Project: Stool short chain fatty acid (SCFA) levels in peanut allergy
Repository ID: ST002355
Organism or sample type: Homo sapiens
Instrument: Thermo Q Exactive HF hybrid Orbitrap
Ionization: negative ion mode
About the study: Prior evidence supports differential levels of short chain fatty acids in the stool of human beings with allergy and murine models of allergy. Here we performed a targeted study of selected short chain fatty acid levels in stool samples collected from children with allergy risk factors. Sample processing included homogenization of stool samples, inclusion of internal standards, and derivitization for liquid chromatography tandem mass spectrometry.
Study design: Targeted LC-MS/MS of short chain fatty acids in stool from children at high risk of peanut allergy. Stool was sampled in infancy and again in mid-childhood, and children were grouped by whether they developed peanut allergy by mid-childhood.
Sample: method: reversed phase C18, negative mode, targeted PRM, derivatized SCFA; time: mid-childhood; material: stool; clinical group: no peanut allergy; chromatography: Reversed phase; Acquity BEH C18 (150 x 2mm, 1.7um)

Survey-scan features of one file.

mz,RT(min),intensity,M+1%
222.9832,6.03,3.8e3,-
162.9115,6.03,3.6e3,-
283.9540,6.03,3.7e3,-
284.0887,6.03,3.6e3,-
492.8053,6.04,3.7e3,-
159.8684,6.04,3.6e3,-
180.8123,6.04,5.3e3,-
265.1306,6.05,1.2e4,-
360.9742,6.05,4.5e3,-
257.1029,6.05,4.2e3,-
231.8709,6.05,3.7e3,-
402.8986,6.05,3.6e3,-
207.8773,6.06,5.0e3,-
171.8310,6.06,4.5e3,-
336.1678,6.06,6.1e3,-
315.8636,6.06,4.1e3,-
157.8713,6.07,9.1e3,-
225.0614,6.07,4.3e3,-
189.1316,6.07,3.9e3,-
174.9956,6.08,7.3e3,-
230.8995,6.08,5.9e3,-
180.9227,6.08,5.1e3,-
294.0344,6.08,4.4e3,-
444.8912,6.08,4.0e3,-
334.8805,6.08,3.9e3,-
291.8744,6.08,6.4e3,-
191.9308,6.08,4.7e3,-
377.8438,6.08,3.7e3,-
159.8858,6.09,4.7e3,-
186.1128,6.09,3.8e3,-
268.9070,6.09,3.7e3,-
224.9126,6.09,5.6e3,-
240.9938,6.09,9.4e3,-
157.0860,6.09,3.7e3,-
342.8247,6.10,5.4e3,-
340.8860,6.10,4.8e3,-
308.9814,6.10,8.2e3,-
322.1519,6.10,4.1e3,-
364.1263,6.11,5.6e3,-
277.0940,6.12,5.5e3,-
334.0656,6.12,1.1e4,-
153.9957,6.13,6.5e3,-
301.9410,6.13,6.0e3,-
318.8747,6.13,5.3e3,-
180.8120,6.13,3.7e3,-
304.9174,6.13,7.3e3,-
180.8123,6.13,5.1e3,-
279.1098,6.14,5.4e3,-
209.9184,6.14,5.4e3,-
308.0888,6.14,4.7e3,-
286.9697,6.14,4.5e3,-
187.8935,6.14,3.7e3,-
353.1466,6.14,1.6e4,-
320.9035,6.14,6.4e3,-
193.9260,6.14,5.4e3,-
155.9304,6.14,4.9e3,-
252.0987,6.15,9.0e3,-
174.9139,6.15,7.3e3,-
346.1157,6.15,4.1e3,-
208.9603,6.15,4.0e3,-
217.8650,6.16,1.2e4,-
157.0860,6.16,3.6e3,-
268.0074,6.17,1.1e4,-
227.0921,6.17,4.1e3,-
242.8744,6.17,3.6e3,-
303.9373,6.17,4.0e3,-
325.9063,6.17,4.0e3,-
385.8735,6.17,3.9e3,-
405.8762,6.17,3.9e3,-
235.0609,6.17,3.8e3,-
213.9820,6.17,5.1e3,-
348.0602,6.18,4.0e3,-
201.0762,6.18,5.3e3,-
164.0456,6.18,4.0e3,-
287.0884,6.18,3.6e3,-
389.1014,6.19,6.6e3,-
336.8906,6.19,4.1e3,-
438.8737,6.19,4.6e3,-
184.8948,6.19,4.4e3,-
354.8958,6.20,3.8e3,-
319.8875,6.20,3.8e3,-
352.1626,6.20,5.9e3,-
423.0076,6.20,5.6e3,-
430.9281,6.20,5.2e3,-
406.0914,6.20,5.2e3,-
435.1067,6.20,5.1e3,-
344.1099,6.20,4.6e3,-
241.1019,6.21,8.7e3,-
184.8889,6.21,7.1e3,-
239.1285,6.21,4.4e3,-
216.0127,6.21,4.1e3,-
186.0012,6.21,4.1e3,-
226.9003,6.22,4.2e3,-
200.1285,6.22,3.8e3,-
311.0819,6.23,9.8e3,-
238.0829,6.23,9.5e3,-
235.8633,6.23,6.4e3,-
180.9303,6.23,5.8e3,-
207.0505,6.23,5.1e3,-
255.8815,6.23,4.1e3,-
176.8833,6.23,4.1e3,-
356.9240,6.23,3.8e3,-
392.8463,6.23,4.1e3,-
225.0614,6.23,3.7e3,-
300.9191,6.23,3.7e3,-
425.0749,6.23,8.7e3,-
279.0733,6.23,6.6e3,-
209.8332,6.23,5.7e3,-
339.9080,6.24,9.6e3,-
211.0970,6.24,7.2e3,-
154.8974,6.24,5.2e3,-
284.9245,6.24,4.1e3,-
219.9307,6.24,3.6e3,-
261.1343,6.25,6.3e3,-
255.8219,6.25,4.3e3,-
298.9410,6.25,4.1e3,-
327.8591,6.25,4.0e3,-
200.9856,6.25,4.0e3,-
215.8679,6.25,1.7e4,-
205.8391,6.25,1.4e4,-
157.8714,6.25,9.9e3,-
292.9866,6.25,6.5e3,-
376.9035,6.25,6.5e3,-
312.0660,6.25,4.9e3,-
290.9031,6.25,3.6e3,-
289.8901,6.25,3.6e3,-
371.0607,6.26,9.6e3,-
263.1499,6.26,8.4e3,-
154.9318,6.26,4.6e3,-
336.8904,6.26,4.1e3,-
355.9563,6.26,7.5e3,-
387.1145,6.26,3.6e3,-
259.9095,6.26,3.6e3,-
353.9586,6.27,1.0e4,-
288.9530,6.27,4.3e3,-
453.8551,6.27,4.7e3,-
316.8872,6.27,4.7e3,-
274.9602,6.27,4.5e3,-
440.1311,6.28,5.2e3,-
261.8922,6.28,4.8e3,-
291.1098,6.28,4.8e3,-
287.9126,6.28,4.3e3,-
316.8745,6.29,3.9e3,-
309.0841,6.29,3.8e3,-
250.0468,6.29,5.1e3,-
225.0614,6.29,4.1e3,-
336.1678,6.30,1.0e4,-
191.9301,6.30,5.0e3,-
245.1027,6.30,4.1e3,-
367.9063,6.30,5.2e3,-
302.0781,6.30,4.0e3,-
322.1519,6.30,1.3e4,-
315.8636,6.30,4.1e3,-
207.9754,6.30,4.0e3,-
433.8365,6.30,3.8e3,-
379.9217,6.30,3.7e3,-
189.8882,6.32,4.3e3,-
180.8117,6.32,4.8e3,-
347.1368,6.32,6.8e3,-
320.1177,6.33,6.1e3,-
271.1187,6.33,3.9e3,-
352.1286,6.33,3.9e3,-
194.9458,6.33,3.8e3,-
214.1070,6.33,3.7e3,-
350.0741,6.34,2.0e4,-
383.9692,6.34,1.3e4,-
385.9670,6.34,9.6e3,-
355.0660,6.34,9.2e3,-
240.9025,6.34,3.6e3,-
323.0551,6.34,9.5e3,-
172.9362,6.34,4.8e3,-
377.8438,6.34,4.1e3,-
264.9092,6.34,3.6e3,-
350.0989,6.35,3.6e3,-
362.1834,6.35,4.3e3,-
318.9520,6.35,3.7e3,-
315.0866,6.35,3.6e3,-
393.1028,6.36,2.0e4,-
244.9600,6.36,4.3e3,-
282.0731,6.36,9.0e3,-
157.8714,6.36,7.2e3,-
469.9128,6.36,5.5e3,-
342.1054,6.36,5.3e3,-
163.0391,6.37,5.3e3,-
320.8861,6.37,5.1e3,-
159.8684,6.37,5.0e3,-
171.8309,6.37,4.4e3,-
390.8917,6.37,4.2e3,-
395.9611,6.37,4.1e3,-
167.8357,6.38,1.1e4,-
191.9297,6.38,4.4e3,-
181.0151,6.39,5.5e3,-
219.9307,6.39,4.6e3,-
385.8676,6.39,4.0e3,-
266.0782,6.39,7.4e3,-
389.8913,6.39,4.1e3,-
218.9338,6.40,4.3e3,-
227.9814,6.40,3.6e3,-
293.8847,6.41,1.3e4,-
235.8630,6.41,7.8e3,-
180.9296,6.41,6.8e3,-
308.0887,6.41,4.6e3,-
252.0260,6.41,6.9e3,-
174.9960,6.42,7.2e3,-
174.0012,6.42,4.8e3,-
387.1144,6.42,3.9e3,-
333.9294,6.42,3.6e3,-
157.8715,6.42,9.1e3,-
159.1016,6.42,4.8e3,-
295.9540,6.42,3.8e3,-
264.0626,6.43,8.6e3,-
297.9005,6.43,7.6e3,-
378.0554,6.43,6.7e3,-
276.9220,6.43,3.9e3,-
439.0904,6.43,3.7e3,-
164.9283,6.44,4.0e3,-
325.0975,6.44,3.8e3,-
219.9307,6.44,3.7e3,-
180.8121,6.44,4.4e3,-
226.9003,6.44,4.4e3,-
191.9307,6.45,4.4e3,-
321.9115,6.45,4.0e3,-
402.8987,6.45,3.7e3,-
274.9601,6.45,4.9e3,-
186.0012,6.45,3.7e3,-
267.9086,6.46,1.2e4,-
235.9892,6.46,9.8e3,-
174.9963,6.46,7.1e3,-
181.0152,6.46,5.7e3,-
271.0645,6.46,3.6e3,-
292.0575,6.46,1.4e4,20
210.9493,6.46,4.2e3,-
453.8552,6.46,3.7e3,-
315.8637,6.47,4.1e3,-
198.9659,6.47,3.8e3,-
239.0533,6.47,4.5e3,-
162.9115,6.47,3.6e3,-
196.9462,6.48,1.5e4,-
368.8895,6.48,1.1e4,-
157.8714,6.48,8.8e3,-
305.9175,6.48,6.8e3,-
155.9304,6.48,4.8e3,-
209.8332,6.48,4.2e3,-
157.0860,6.48,4.1e3,-
264.9092,6.48,3.8e3,-
298.9422,6.48,3.6e3,-
303.9318,6.48,4.2e3,-
200.9856,6.48,4.0e3,-
208.9603,6.49,4.4e3,-
235.9895,6.49,9.6e3,-
257.8190,6.49,3.8e3,-
390.8918,6.49,3.6e3,-
174.9959,6.50,7.3e3,-
365.8488,6.50,4.4e3,-
322.8929,6.50,3.8e3,-
285.0801,6.51,1.0e4,-
327.8591,6.51,4.1e3,-
377.8437,6.51,3.7e3,-
385.8735,6.52,3.6e3,-
391.0871,6.53,2.4e4,12
323.0996,6.53,1.1e4,-
180.9226,6.53,5.3e3,-
340.0896,6.53,5.3e3,-
265.8897,6.54,1.4e4,-
252.0987,6.54,1.2e4,-
366.0917,6.54,6.5e3,-
277.0941,6.54,1.1e4,-
176.8832,6.54,3.7e3,-
154.9318,6.54,4.4e3,-
224.9126,6.54,4.3e3,-
240.9025,6.54,4.2e3,-
157.8714,6.55,8.7e3,-
181.0154,6.55,4.8e3,-
189.9204,6.55,4.7e3,-
231.8709,6.55,3.7e3,-
206.0565,6.56,1.6e4,-
266.0782,6.56,7.0e3,-
291.1098,6.56,5.4e3,-
255.8815,6.56,4.3e3,-
271.1187,6.56,4.0e3,-
179.0341,6.57,8.1e3,-
364.1991,6.57,4.8e3,-
278.0781,6.57,7.9e3,-
164.9283,6.57,6.1e3,-
336.0409,6.57,4.9e3,-
207.9754,6.57,4.5e3,-
392.0713,6.58,6.0e3,-
181.0153,6.58,4.9e3,-
273.9232,6.59,6.3e3,-
196.8940,6.59,4.1e3,-
250.0831,6.59,5.3e3,-
171.1018,6.59,3.8e3,-
257.1028,6.59,9.0e3,-
342.1305,6.59,4.9e3,-
359.8524,6.59,4.3e3,-
191.9303,6.59,4.1e3,-
388.1363,6.59,3.8e3,-
294.9851,6.59,3.8e3,-
157.8714,6.60,8.0e3,-
319.8875,6.60,4.6e3,-
171.8310,6.60,3.9e3,-
387.1144,6.60,3.8e3,-
187.0135,6.60,3.8e3,-
325.9063,6.60,3.6e3,-
212.0195,6.61,5.5e3,-
320.8860,6.61,3.6e3,-
470.1204,6.62,7.5e3,-
438.8737,6.62,4.6e3,-
238.0829,6.62,4.3e3,-
460.0919,6.62,3.9e3,-
356.9239,6.62,3.7e3,-
181.0152,6.62,5.4e3,-
469.9127,6.63,4.8e3,-
276.0625,6.63,9.9e3,-
321.9114,6.63,3.9e3,-
337.1154,6.63,3.6e3,-
169.8326,6.63,8.4e3,-
354.8957,6.64,4.4e3,-
236.9119,6.64,4.2e3,-
157.8714,6.64,8.0e3,-
155.9304,6.64,3.9e3,-
280.0938,6.65,1.1e4,-
172.9288,6.65,4.3e3,-
208.9603,6.65,4.1e3,-
299.1147,6.66,9.2e3,-
235.9894,6.66,8.7e3,-
174.9956,6.66,6.9e3,-
254.9054,6.66,5.0e3,-
255.8815,6.66,4.0e3,-
196.9432,6.66,3.6e3,-
309.9631,6.66,6.4e3,-
364.8776,6.66,4.1e3,-
211.0457,6.67,5.7e3,-
180.9227,6.67,4.7e3,-
221.8000,6.67,3.6e3,-
316.8745,6.67,3.6e3,-
448.2187,6.68,3.9e3,-
225.0613,6.68,3.9e3,-
422.2078,6.68,1.0e4,-
499.2160,6.68,7.1e3,-
322.8929,6.68,4.1e3,-
168.9229,6.68,4.1e3,-
389.8913,6.68,3.9e3,-
449.2267,6.69,1.2e4,-
380.1074,6.69,6.9e3,-
385.2231,6.69,5.3e3,-
377.8437,6.69,4.2e3,-
373.9051,6.70,3.7e3,-
303.9317,6.70,3.6e3,-
163.8964,6.71,7.9e3,-
234.0518,6.71,6.2e3,-
182.9207,6.71,5.9e3,-
199.0969,6.72,8.4e3,-
186.0011,6.72,4.2e3,-
295.8816,6.72,5.7e3,-
433.8364,6.72,4.5e3,-
320.0886,6.73,5.4e3,-
375.8437,6.73,3.9e3,-
382.0867,6.74,8.0e3,-
238.0465,6.74,7.0e3,-
268.0938,6.74,7.0e3,-
314.0993,6.74,6.8e3,-
478.1489,6.74,6.5e3,-
318.9519,6.74,4.0e3,-
343.1219,6.75,4.1e3,-
280.8982,6.75,3.6e3,-
207.0505,6.75,4.1e3,-
276.9220,6.75,3.7e3,-
255.8219,6.75,3.6e3,-
249.0312,6.76,5.0e3,-
191.9306,6.76,4.5e3,-
354.8955,6.77,4.3e3,-
155.9304,6.77,3.6e3,-
406.1230,6.77,1.4e4,-
154.0135,6.77,9.3e3,-
364.1990,6.77,6.9e3,-
328.1068,6.77,4.5e3,-
307.1410,6.77,3.8e3,-
390.8918,6.77,3.7e3,-
355.1260,6.77,5.8e3,-
298.8872,6.77,4.9e3,-
222.9057,6.77,4.4e3,-
196.8940,6.77,3.7e3,-
325.9062,6.78,4.0e3,-
387.0922,6.78,3.9e3,-
319.1046,6.79,2.4e4,19
180.8120,6.79,4.5e3,-
321.9114,6.79,3.7e3,-
190.9465,6.79,3.6e3,-
282.1285,6.80,3.8e3,-
186.8872,6.80,3.6e3,-
243.1235,6.80,7.3e3,-
392.8463,6.80,3.6e3,-
487.1695,6.81,1.9e4,27
174.9956,6.81,7.0e3,-
261.8922,6.81,4.2e3,-
290.8984,6.81,4.0e3,-
324.8820,6.81,4.0e3,-
354.8957,6.81,3.6e3,-
154.9318,6.82,3.9e3,-
